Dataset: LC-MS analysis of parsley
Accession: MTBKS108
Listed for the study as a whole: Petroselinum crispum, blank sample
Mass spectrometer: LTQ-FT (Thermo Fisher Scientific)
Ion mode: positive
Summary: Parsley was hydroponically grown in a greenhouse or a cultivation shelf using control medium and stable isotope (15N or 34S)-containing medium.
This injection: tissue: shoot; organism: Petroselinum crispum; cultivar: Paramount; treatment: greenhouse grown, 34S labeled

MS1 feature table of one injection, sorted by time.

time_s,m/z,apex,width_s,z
4690,581.600,2.6e4,29,-
4690,650.020,2.3e4,35,-
4690,526.214,2.3e4,25,-
4692,955.578,2.8e4,13,1
4696,526.199,3.6e4,17,-
4696,552.508,2.3e4,17,-
4698,287.091,2.9e4,79,1
4708,440.277,2.5e4,20,1
4708,494.324,2.2e4,20,1
4718,209.117,4.4e4,27,-
4722,381.204,8.1e4,21,1
4722,739.418,8.0e4,21,1
4722,734.463,3.6e4,17,1
4722,397.177,3.0e4,23,1
4726,357.206,4.1e4,29,1
4737,435.274,2.1e4,19,1
4756,331.284,2.3e4,9,1
4760,637.380,5.1e4,20,1
4760,493.337,2.5e4,20,1
4760,475.327,2.0e4,20,1
4765,1132.676,2.5e4,15,1
4769,955.579,3.8e4,17,1
4769,301.216,2.4e4,24,1
4825,467.363,1.1e5,18,1
4825,235.189,6.5e4,18,1
4825,520.328,3.0e4,24,1
4843,234.185,9.3e4,9,-
4852,482.324,3.4e4,24,1
4854,327.232,2.2e4,9,1
4856,553.277,2.1e4,26,1
4858,353.268,1.0e5,17,1
4858,515.321,6.0e4,19,1
4858,1046.662,2.1e4,15,1
4863,327.232,3.5e4,13,1
4869,432.226,2.2e4,24,1
4871,672.416,3.4e4,22,1
4871,200.201,2.5e4,15,1
4878,476.252,6.4e4,22,1
4878,200.201,2.6e4,18,1
4911,1039.674,8.6e4,14,1
4911,520.352,2.4e4,25,1
4911,521.332,2.1e4,27,-
4911,183.086,2.0e4,51,1
4917,520.328,6.5e4,29,-
4922,204.102,2.8e4,8,-
4924,376.288,2.7e4,49,1
4929,783.566,1.0e5,56,1
4929,532.348,2.4e4,19,-
4933,204.102,4.2e4,20,1
4933,343.266,2.2e4,35,1
4935,517.185,6.7e4,18,1
4935,193.086,4.6e4,20,1
4935,327.271,2.8e4,45,-
4937,786.426,7.5e4,35,-
4939,728.270,2.5e4,20,1
4941,204.102,4.3e4,12,1
4941,784.430,3.2e4,42,1
4943,787.429,3.2e4,40,-
4947,246.185,3.7e4,21,1
4958,730.438,2.8e4,24,1
4960,674.411,2.1e4,17,1
4975,455.241,7.5e4,27,1
4975,882.537,3.5e4,21,1
4975,271.096,3.3e4,21,1
4977,471.215,5.9e4,29,1
4983,375.244,5.6e4,10,-
4983,859.409,2.2e4,18,1
4983,822.516,2.1e4,18,1
4985,581.593,2.7e4,38,-
4985,418.295,2.5e4,12,1
4985,526.202,2.0e4,19,-
4987,404.280,3.3e4,27,1
4989,762.495,1.1e5,17,1
4989,650.019,2.8e4,32,-
4989,783.425,2.6e4,20,-
4989,667.513,2.1e4,17,1
4991,411.193,1.0e5,22,1
4991,387.217,8.6e4,22,1
4991,422.254,5.8e4,23,1
4991,427.209,3.6e4,25,1
4991,393.204,3.5e4,28,1
4991,526.209,3.3e4,27,-
4991,586.313,2.9e4,15,2
4991,443.183,2.6e4,20,-
4991,613.909,2.5e4,25,-
4991,690.649,2.2e4,42,-
4991,480.453,2.1e4,17,-
4991,405.227,2.1e4,20,-
4993,886.546,5.8e4,17,1
4993,581.602,3.5e4,24,-
4993,526.214,3.2e4,22,-
4993,650.025,2.8e4,40,-
4993,613.913,2.5e4,28,-
4993,372.230,2.2e4,23,-
4993,480.457,2.1e4,23,-
4994,223.097,4.2e4,20,1
4994,765.435,2.6e4,24,-
4994,526.221,2.2e4,14,-
4996,353.211,2.7e4,26,-
4996,287.212,2.5e4,13,-
